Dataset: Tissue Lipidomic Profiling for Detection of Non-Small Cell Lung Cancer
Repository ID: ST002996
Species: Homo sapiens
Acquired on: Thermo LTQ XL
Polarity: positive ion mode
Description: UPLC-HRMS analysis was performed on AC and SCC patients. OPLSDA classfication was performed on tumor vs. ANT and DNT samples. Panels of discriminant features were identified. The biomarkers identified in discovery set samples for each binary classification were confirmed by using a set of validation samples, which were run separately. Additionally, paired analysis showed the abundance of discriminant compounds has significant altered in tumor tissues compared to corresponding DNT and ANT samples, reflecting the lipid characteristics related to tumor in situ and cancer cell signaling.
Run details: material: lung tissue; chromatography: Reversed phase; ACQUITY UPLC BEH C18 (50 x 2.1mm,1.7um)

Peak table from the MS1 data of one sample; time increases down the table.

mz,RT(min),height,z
700.5606,7.22,3.3e6,-
747.5896,7.30,4.3e6,-
583.4997,7.32,4.1e6,-
769.5455,7.36,3.9e6,-
159.0392,7.43,3.6e6,-
183.6368,7.55,4.6e6,-
185.0544,7.59,2.9e6,-
816.5526,7.76,4.2e6,-
103.1106,7.78,2.5e6,-
190.1405,7.78,2.3e6,-
793.5441,7.87,4.4e6,-
701.5195,7.87,3.6e6,-
764.5857,7.93,3.5e6,-
102.0901,7.95,3.6e6,-
784.6279,7.97,4.5e6,-
521.5045,7.97,4.1e6,-
746.5582,8.01,4.3e6,-
185.0542,8.01,3.6e6,-
782.5913,8.03,2.7e6,-
282.2744,8.09,3.9e6,-
196.6438,8.14,2.4e6,-
159.0389,8.16,3.3e6,-
842.5676,8.18,4.4e6,-
628.5281,8.18,3.0e6,-
770.5935,8.20,4.2e6,-
815.5499,8.20,3.1e6,-
185.0542,8.20,3.0e6,-
811.6477,8.22,3.1e6,-
738.5650,8.24,2.7e6,-
904.5759,8.26,3.7e6,-
834.5872,8.30,4.5e6,-
745.6106,8.30,2.8e6,-
728.5911,8.32,3.4e6,-
663.4433,8.34,4.3e6,-
776.5459,8.34,3.7e6,-
577.5094,8.35,4.1e6,-
865.5667,8.35,2.8e6,-
821.6127,8.37,4.1e6,-
796.5695,8.37,3.0e6,-
733.5448,8.45,4.3e6,-
